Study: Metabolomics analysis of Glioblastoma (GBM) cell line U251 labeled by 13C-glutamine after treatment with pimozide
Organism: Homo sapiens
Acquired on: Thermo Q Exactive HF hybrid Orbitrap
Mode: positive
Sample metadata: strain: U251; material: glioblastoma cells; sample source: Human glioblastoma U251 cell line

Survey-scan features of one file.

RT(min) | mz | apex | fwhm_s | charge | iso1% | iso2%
22.16 | 110.020 | 1.0e6 | 7 | - | - | -
22.16 | 126.972 | 2.0e5 | 4 | - | - | -
22.16 | 168.982 | 1.7e5 | 11 | - | - | -
22.17 | 348.069 | 1.6e5 | 16 | - | - | -
22.21 | 172.956 | 5.3e5 | 6 | - | - | -
22.22 | 131.930 | 3.3e5 | 6 | - | - | -
22.41 | 103.955 | 4.8e5 | 38 | - | - | -
22.46 | 104.107 | 4.8e5 | 1 | - | - | -
22.46 | 393.289 | 1.8e5 | 1 | - | - | -
22.46 | 371.315 | 1.9e5 | 1 | - | - | -
22.50 | 61.040 | 1.3e5 | 1 | - | - | -
22.53 | 123.964 | 1.6e5 | 40 | - | - | -
22.56 | 145.985 | 1.3e5 | 33 | - | - | -
22.58 | 111.984 | 2.8e5 | 48 | - | - | -
22.58 | 174.973 | 1.4e5 | 34 | - | - | -
22.58 | 174.988 | 2.1e5 | 60 | - | - | -
22.59 | 138.995 | 4.1e5 | 8 | - | - | -
22.59 | 195.005 | 3.9e5 | 44 | - | - | -
22.59 | 105.954 | 2.2e5 | 38 | - | - | -
22.60 | 232.998 | 1.7e5 | 52 | - | - | -
22.60 | 332.922 | 2.2e5 | 33 | - | - | -
22.61 | 111.968 | 2.1e5 | 45 | - | - | -
22.61 | 215.989 | 1.6e5 | 43 | - | - | -
22.61 | 87.004 | 2.5e5 | 7 | - | - | -
22.66 | 173.961 | 1.9e5 | 41 | - | - | -
22.67 | 315.919 | 1.4e5 | 31 | - | - | -
22.68 | 132.958 | 4.3e5 | 38 | - | - | -
22.68 | 191.971 | 3.9e5 | 52 | - | - | -
22.69 | 318.906 | 2.1e5 | 41 | - | - | -
22.69 | 212.992 | 1.4e5 | 44 | - | - | -
22.73 | 158.961 | 2.0e5 | 59 | - | - | -
22.74 | 139.963 | 2.5e5 | 56 | - | - | -
22.74 | 97.969 | 8.7e5 | 48 | - | - | -
22.74 | 287.888 | 2.5e5 | 39 | - | - | -
22.74 | 328.915 | 1.3e5 | 37 | - | - | -
22.75 | 172.977 | 9.0e5 | 58 | - | - | -
22.75 | 153.979 | 7.6e5 | 51 | - | - | -
22.75 | 301.904 | 3.1e5 | 34 | - | - | -
22.75 | 190.987 | 2.1e5 | 52 | - | - | -
22.75 | 114.947 | 1.9e5 | 40 | - | - | -
22.75 | 131.974 | 3.7e5 | 56 | - | - | -
22.75 | 171.989 | 2.8e5 | 52 | - | - | -
22.75 | 319.914 | 1.6e5 | 35 | - | - | -
22.75 | 72.937 | 1.8e5 | 50 | - | - | -
22.77 | 180.989 | 2.4e5 | 55 | - | - | -
22.77 | 305.899 | 1.9e5 | 40 | - | - | -
22.79 | 128.950 | 1.6e5 | 47 | - | - | -
22.80 | 84.044 | 1.4e5 | 98 | - | - | -
22.88 | 69.045 | 3.0e5 | 24 | - | - | -
22.93 | 69.045 | 3.1e5 | 4 | - | - | -
22.96 | 61.040 | 1.6e5 | 1 | - | - | -
22.98 | 74.096 | 2.6e5 | 9 | - | - | -
23.07 | 69.045 | 3.3e5 | 8 | - | - | -
23.09 | 74.096 | 2.6e5 | 6 | - | - | -
23.13 | 69.045 | 3.4e5 | 5 | - | - | -
23.19 | 74.096 | 2.8e5 | 3 | - | - | -
23.19 | 69.045 | 3.6e5 | 8 | - | - | -
23.20 | 61.028 | 3.6e5 | 1 | - | - | -
23.28 | 61.028 | 4.8e5 | 12 | - | - | -
23.28 | 84.081 | 2.9e5 | 25 | - | - | -
23.42 | 74.096 | 2.7e5 | 14 | - | - | -
23.47 | 74.096 | 2.8e5 | 5 | - | - | -
23.76 | 84.081 | 3.0e5 | 11 | - | - | -
23.81 | 74.096 | 2.8e5 | 21 | - | - | -
23.93 | 84.081 | 2.8e5 | 8 | 1 | 6 | -
24.11 | 84.081 | 2.6e5 | 11 | - | - | -
24.24 | 84.081 | 2.2e5 | 1 | - | - | -
24.26 | 84.081 | 2.5e5 | 2 | - | - | -
24.33 | 84.081 | 2.5e5 | 4 | - | - | -
24.35 | 84.081 | 2.5e5 | 2 | 1 | 6 | -
24.48 | 84.081 | 2.6e5 | 7 | - | - | -
24.50 | 61.040 | 1.9e5 | 1 | - | - | -
24.53 | 61.040 | 2.3e5 | 10 | - | - | -
24.64 | 84.081 | 3.0e5 | 15 | - | - | -
